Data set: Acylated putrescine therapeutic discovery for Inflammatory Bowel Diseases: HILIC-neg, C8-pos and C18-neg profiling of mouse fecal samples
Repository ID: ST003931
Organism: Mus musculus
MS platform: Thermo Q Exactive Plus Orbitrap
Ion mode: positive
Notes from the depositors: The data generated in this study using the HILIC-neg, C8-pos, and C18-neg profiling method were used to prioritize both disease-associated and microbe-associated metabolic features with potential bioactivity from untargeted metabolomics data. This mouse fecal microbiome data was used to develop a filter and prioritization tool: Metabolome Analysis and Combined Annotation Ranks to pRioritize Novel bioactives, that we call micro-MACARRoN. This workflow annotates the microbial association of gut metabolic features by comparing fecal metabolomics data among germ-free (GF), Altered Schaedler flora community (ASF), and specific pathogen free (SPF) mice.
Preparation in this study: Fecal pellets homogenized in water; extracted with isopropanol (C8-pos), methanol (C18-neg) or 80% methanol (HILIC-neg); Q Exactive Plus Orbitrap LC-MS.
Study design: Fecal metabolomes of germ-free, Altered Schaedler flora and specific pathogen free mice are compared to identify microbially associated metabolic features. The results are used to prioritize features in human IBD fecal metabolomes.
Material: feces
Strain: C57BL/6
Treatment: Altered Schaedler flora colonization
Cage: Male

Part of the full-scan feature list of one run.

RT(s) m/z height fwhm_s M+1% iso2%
459 751.552 4.2e5 8 - -
459 636.963 3.9e5 7 - -
459 447.275 2.9e5 4 28 -
460 736.208 1.4e6 8 - -
460 750.883 1.1e6 8 - -
460 658.493 1.0e6 9 - -
460 383.366 8.7e5 3 28 -
460 978.222 4.4e5 9 69 -
460 395.367 3.8e5 5 - -
460 829.266 3.3e5 7 - -
460 843.607 3.1e5 7 - -
460 647.970 2.8e5 7 125 -
460 393.369 2.3e5 6 - -
460 567.671 7.3e5 7 - -
460 637.214 5.2e5 6 - -
460 658.828 4.9e5 8 - -
460 648.220 4.2e5 7 45 -
460 337.273 2.5e5 8 - -
460 556.665 6.3e5 8 - -
461 751.217 7.5e5 8 - -
461 736.876 5.1e5 7 - -
461 843.942 2.7e5 7 - -
461 843.273 2.4e5 8 - -
461 625.957 5.5e5 7 - -
461 556.414 5.4e5 6 - -
461 492.440 2.3e5 3 - -
461 418.425 1.1e6 4 30 -
461 401.398 9.9e5 3 26 -
461 572.524 7.4e5 4 - -
461 615.703 3.3e5 6 - -
461 788.543 2.5e5 6 - -
461 557.166 2.5e5 7 - -
461 637.716 2.3e5 7 - -
461 736.542 9.8e5 8 9 -
461 556.529 3.7e5 4 43 -
461 626.709 2.9e5 8 - -
462 573.527 2.6e5 4 - -
462 735.873 1.2e6 7 - -
462 614.950 6.2e5 6 87 -
462 545.407 5.8e5 6 - -
462 556.915 5.0e5 8 36 -
462 813.922 4.8e5 6 131 -
462 447.382 4.2e5 4 - -
462 828.598 3.2e5 6 124 -
462 695.750 3.1e5 4 - -
462 644.488 2.6e5 8 - -
463 721.198 1.4e6 7 114 -
463 707.191 1.1e6 8 - -
463 415.356 9.3e5 4 - -
463 955.707 8.6e5 8 88 -
463 686.474 5.8e5 4 40 -
463 626.458 5.1e5 6 - -
463 578.513 5.1e5 4 38 -
463 438.346 5.0e5 4 44 -
463 1041.674 3.6e5 4 32 -
463 684.493 3.5e5 1 - -
463 674.472 3.0e5 5 52 -
463 390.370 2.6e5 4 - -
463 1081.698 8.3e5 3 51 27
463 615.201 7.2e5 7 - -
463 431.351 6.5e5 5 36 -
463 750.711 6.2e5 4 - -
463 416.386 3.9e5 4 - -
463 684.744 2.8e5 7 61 -
463 799.916 5.8e5 6 - -
464 545.658 6.7e5 7 - -
464 451.333 6.5e5 4 38 -
464 604.445 6.4e5 7 - -
464 648.441 5.9e5 4 48 -
464 799.247 5.7e5 7 112 -
464 545.909 4.9e5 8 - -
464 673.738 4.2e5 4 - -
464 443.409 4.0e5 3 - -
464 751.714 4.0e5 4 - -
464 662.982 3.0e5 6 - -
464 684.995 2.7e5 4 - -
464 772.693 2.3e5 6 52 -
464 847.729 6.6e5 4 72 22
464 593.439 6.2e5 8 - -
464 1040.671 5.6e5 4 - -
464 714.550 2.7e5 4 40 -
464 707.860 2.4e5 7 - -
464 593.188 8.3e5 7 - -
464 534.652 6.1e5 7 - -
464 707.526 5.7e5 8 - -
464 662.731 3.7e5 7 56 -
464 1050.768 2.6e5 6 106 -
465 604.194 7.8e5 6 37 -
465 812.565 5.9e5 3 - -
465 603.944 5.6e5 7 - -
465 542.513 4.9e5 6 41 -
465 534.401 4.6e5 7 95 -
465 800.250 3.7e5 5 - -
465 706.596 3.0e5 5 54 -
465 673.988 2.7e5 6 - -
465 652.226 2.5e5 6 - -
465 784.572 7.6e5 7 119 -
465 592.937 7.0e5 7 - -
465 1028.755 3.1e5 7 64 -
465 692.516 1.1e6 9 - -
465 523.645 3.9e5 7 - -
465 593.690 3.3e5 8 - -
465 813.568 2.5e5 5 - -
466 444.440 6.8e5 4 - -
466 427.414 4.4e5 4 25 -
466 785.575 3.3e5 7 - -
466 1029.256 3.1e5 8 - -
466 1006.742 3.2e5 9 - -
466 627.494 2.7e5 6 45 -
467 770.231 1.0e6 9 76 -
467 589.446 9.4e5 4 40 7
467 582.182 8.9e5 9 - -
467 678.175 5.9e5 10 - -
467 582.433 6.1e5 8 - -
467 651.976 3.4e5 8 - -
467 862.955 2.5e5 7 86 -
468 640.467 3.9e5 9 - -
468 523.394 3.7e5 5 69 -
468 724.548 1.3e6 6 41 -
468 769.896 8.2e5 8 - -
468 640.718 5.6e5 8 46 -
468 582.683 3.4e5 8 - -
468 693.185 2.4e5 8 - -
468 571.175 7.0e5 9 - -
468 581.931 6.1e5 8 27 -
468 571.426 5.4e5 7 - -
468 651.725 5.1e5 7 - -
468 878.618 3.8e5 5 - -
468 1007.243 3.7e5 9 33 -
468 755.555 1.1e6 10 70 -
469 640.969 4.2e5 7 - -
469 848.614 2.5e5 7 - -
469 755.221 1.0e6 9 44 -
469 570.924 6.1e5 10 21 -
469 663.834 3.3e5 10 - -
469 560.169 7.7e5 7 - -
469 985.230 6.9e5 10 - -
469 571.677 3.2e5 7 - -
469 1007.745 2.3e5 9 - -
470 847.945 2.7e5 9 143 -
470 559.918 6.4e5 9 - -
470 718.582 5.5e5 4 42 -
470 833.604 4.7e5 7 77 -
470 475.378 4.3e5 5 - -
470 425.398 3.4e5 6 - -
470 474.451 3.0e5 4 40 -
470 984.729 6.3e5 9 - -
470 630.213 3.4e5 6 - -
470 523.600 3.0e5 5 - -
471 560.670 2.6e5 8 - -
471 740.880 1.4e6 9 - -
471 549.162 7.6e5 8 - -
471 629.712 7.2e5 7 - -
471 818.929 5.9e5 8 - -
471 449.375 5.5e5 10 37 -
471 833.270 3.4e5 7 - -
471 522.597 7.1e5 5 - -
471 409.382 6.7e5 5 34 -
471 560.420 5.0e5 8 35 -
471 629.460 4.6e5 9 107 -
471 819.597 2.9e5 7 - -
471 549.664 2.5e5 8 - -
472 741.546 4.4e5 9 - -
472 238.067 4.3e5 80 - -
472 741.214 8.6e5 8 - -
472 650.534 6.6e5 5 49 -
472 985.732 4.7e5 9 - -
472 688.248 2.7e5 9 - -
472 594.506 6.2e5 3 43 -
472 548.911 6.0e5 7 80 -
472 581.453 5.5e5 9 45 -
472 819.263 4.5e5 8 - -
472 804.922 3.4e5 7 - -
473 619.207 3.4e5 6 - -
473 1058.278 2.8e5 6 67 -
473 740.545 1.0e6 10 - -
473 607.949 7.4e5 5 - -
473 712.198 6.4e5 8 - -
473 538.156 5.4e5 7 - -
473 818.594 4.3e5 8 - -
473 537.905 4.3e5 8 - -
473 423.359 4.1e5 4 - -
473 702.523 3.3e5 4 27 -
473 723.501 3.0e5 4 40 -
473 804.253 8.8e5 7 19 -
473 618.455 7.0e5 6 89 -
473 738.503 6.4e5 3 41 -
473 573.527 3.3e5 5 - -
473 701.558 3.1e5 3 49 -
473 727.208 2.4e5 7 - -
473 618.705 8.8e5 7 - -
474 554.514 4.8e5 6 31 -
474 538.407 3.4e5 9 - -
474 1057.776 2.5e5 8 - -
474 652.550 2.3e5 4 - -
474 726.538 1.2e6 7 - -
474 607.699 8.5e5 8 52 -
474 572.524 8.3e5 5 - -
474 712.488 7.4e5 3 47 14
474 804.588 6.2e5 7 - -
474 706.597 4.7e5 3 48 -
474 597.194 4.6e5 7 - -
474 677.241 4.3e5 6 49 -
474 790.247 4.0e5 7 - -
474 697.857 2.6e5 9 - -
474 701.605 2.4e5 4 63 -
474 607.448 8.3e5 7 20 -
474 726.873 5.3e5 8 - -
474 803.919 7.0e5 7 - -
474 401.377 5.4e5 4 - -
474 665.984 4.0e5 5 112 -
474 538.519 3.6e5 4 - -
474 698.510 2.8e5 5 60 -
475 711.864 1.4e6 7 - -
475 453.369 1.2e6 4 - -
475 581.533 1.1e6 4 - -
475 452.362 1.1e6 7 - -
475 789.578 1.1e6 7 - -
475 666.235 5.3e5 7 55 -
475 481.381 4.5e5 3 - -
475 676.991 3.3e5 5 34 -
475 523.472 3.1e5 3 - -
475 1083.715 2.8e5 2 47 -
475 1035.762 2.8e5 10 118 -
475 681.577 2.5e5 3 - -
475 469.343 3.1e5 5 - -
475 527.400 2.9e5 7 - -
475 596.441 7.8e5 8 88 -
476 697.522 6.0e5 9 - -
476 454.372 3.9e5 4 - -
476 596.692 1.1e6 8 - -
476 578.477 9.9e5 3 31 -
476 789.912 8.2e5 8 - -
476 602.511 6.5e5 4 38 -
476 655.482 5.6e5 10 - -
476 559.471 4.3e5 5 - -
476 582.535 2.5e5 4 - -
476 698.555 8.8e5 3 44 -
476 789.243 8.7e5 7 - -
476 425.377 6.4e5 5 - -
476 395.367 5.2e5 4 38 -
476 437.374 5.1e5 5 43 -
476 279.231 2.8e5 6 - -
476 1036.765 2.7e5 8 - -
476 867.961 2.4e5 9 - -
476 682.847 1.0e6 8 - -
476 774.568 9.3e5 8 142 -
476 655.730 3.9e5 6 - -
476 867.627 3.5e5 6 - -
476 592.435 2.9e5 5 - -
476 691.512 2.8e5 3 - -
476 676.168 2.5e5 5 - -
477 585.936 7.1e5 8 - -
477 643.971 5.8e5 7 32 -
477 628.550 3.7e5 3 42 -
477 540.462 5.8e5 6 - -
477 654.978 4.2e5 8 - -
477 734.628 4.2e5 6 52 -
477 644.724 3.1e5 6 - -
477 447.359 2.7e5 7 - -
477 699.591 2.6e5 8 59 -
477 585.686 1.0e6 9 - -
477 655.229 6.5e5 7 - -
477 676.504 2.6e5 5 80 -
478 574.679 9.3e5 7 - -
478 644.222 7.9e5 8 - -
478 527.149 3.6e5 8 - -
478 442.404 2.4e5 4 - -
478 585.435 7.3e5 8 23 -
478 632.965 6.7e5 7 96 -
478 574.930 6.6e5 8 - -
478 852.617 3.2e5 6 66 -
478 526.898 3.0e5 10 - -
478 853.285 2.9e5 7 - -
478 566.477 2.7e5 3 41 -
478 746.555 2.6e5 6 - -
478 644.473 5.9e5 7 - -
478 1013.749 5.5e5 9 - -
478 683.181 4.0e5 8 - -
478 586.187 4.0e5 7 - -
478 759.893 1.1e6 8 134 -
479 689.558 9.6e5 3 44 10
479 574.429 8.3e5 7 - -
479 411.361 8.0e5 4 32 -
479 719.569 6.8e5 3 43 -
479 746.220 5.2e5 9 - -
479 876.558 3.8e5 4 47 -
479 663.491 1.1e6 4 45 9
479 633.215 8.8e5 7 45 -
479 563.422 7.4e5 7 20 -
479 1014.251 6.0e5 9 - -
479 516.143 3.4e5 6 - -
479 564.174 3.3e5 7 - -
479 636.495 6.3e5 4 42 -
479 575.181 3.7e5 8 - -
480 745.217 1.2e6 9 130 -
480 658.535 9.2e5 4 40 10
480 560.503 6.2e5 4 41 -
480 838.276 5.7e5 6 17 -
480 852.951 3.8e5 7 - -
480 622.460 6.5e5 8 - -
480 692.003 2.9e5 5 - -
480 1014.753 4.0e5 9 - -
480 837.941 3.5e5 7 - -
481 306.276 6.8e5 36 - -
481 823.266 4.9e5 6 137 -
481 278.245 3.9e5 29 18 -
481 582.485 3.6e5 4 - -
481 691.752 2.7e5 9 - -
481 621.958 7.1e5 9 - -
481 731.544 6.8e5 9 13 -
481 563.923 5.6e5 8 - -
481 838.610 3.6e5 7 - -
481 515.891 3.4e5 6 - -
481 680.996 3.1e5 10 - -
481 702.649 2.5e5 4 - -
481 780.552 1.3e6 4 53 14
481 611.202 9.5e5 9 40 -
481 622.209 8.8e5 9 43 -
481 563.672 8.7e5 7 - -
481 808.925 7.8e5 9 - -
481 823.935 5.0e5 6 - -
481 742.536 4.7e5 4 40 -
481 552.666 7.1e5 8 - -
481 552.413 5.3e5 7 - -
482 731.211 1.2e6 9 - -
482 808.591 6.6e5 7 48 -
482 550.416 2.8e5 4 - -
482 552.917 5.1e5 8 - -
482 665.654 4.5e5 4 49 -
482 824.269 2.9e5 7 - -
483 669.488 3.4e5 7 - -
483 553.168 2.7e5 7 - -
483 599.945 8.0e5 8 96 -
483 610.952 6.6e5 9 102 -
483 809.259 5.6e5 9 - -
483 1065.285 2.9e5 9 35 -
483 544.457 2.4e5 5 37 -
484 794.918 3.9e5 7 - -
484 680.746 3.8e5 8 - -
484 680.495 2.5e5 7 - -
484 669.990 4.1e5 7 - -
484 600.196 9.6e5 8 - -
484 669.739 4.7e5 8 - -
484 559.433 2.4e5 4 - -
485 794.250 9.4e5 10 93 -
485 777.505 2.6e5 4 42 -
485 715.535 1.3e6 4 - -
485 449.375 9.6e5 4 - -
485 541.409 4.8e5 7 87 -
485 737.516 4.5e5 4 - -
485 600.697 4.4e5 9 - -
485 658.482 4.1e5 7 114 -
485 541.660 5.6e5 9 36 -
486 427.393 1.3e6 5 - -
486 458.435 5.3e5 5 39 -
486 450.378 3.7e5 4 - -
486 670.241 2.8e5 7 - -
486 589.189 1.0e6 8 40 -
486 793.915 6.9e5 9 - -
486 530.653 6.0e5 7 33 -
486 647.475 5.4e5 7 41 -
486 530.904 4.2e5 6 - -
486 857.288 2.9e5 7 162 -
486 658.732 5.9e5 8 49 -
486 648.227 3.9e5 6 - -
486 871.964 2.4e5 7 141 -
487 963.600 1.4e6 3 56 -
487 409.382 1.2e6 5 34 -
487 578.183 8.9e5 9 43 -
487 1043.272 5.0e5 10 75 -
487 668.617 4.9e5 4 45 -
487 428.396 4.3e5 5 - -
487 722.552 3.0e5 4 61 -
487 1064.783 2.5e5 9 - -
487 958.644 9.9e5 4 60 23
487 588.939 7.6e5 8 85 -
487 540.534 6.9e5 3 42 -
487 530.403 4.6e5 8 - -
487 702.194 1.0e6 9 - -
487 702.530 4.0e5 7 - -
487 842.613 3.8e5 8 - -
487 676.490 3.4e5 4 47 -
487 638.607 3.3e5 4 46 -
487 779.240 1.0e6 8 124 -
487 647.726 9.1e5 6 - -
487 636.469 6.5e5 7 32 -
487 718.581 6.4e5 4 41 -
487 647.977 5.8e5 7 - -
487 1042.770 4.9e5 8 77 -
487 706.262 3.1e5 5 - -
488 412.414 9.3e5 3 28 -
488 524.503 5.0e5 3 41 -
488 965.606 2.8e5 3 - -
488 764.565 1.3e6 8 107 -
488 740.563 8.8e5 3 47 11
488 577.932 7.6e5 8 102 -
488 750.892 6.0e5 7 - -
488 857.957 4.1e5 6 - -
488 457.424 2.6e5 3 - -
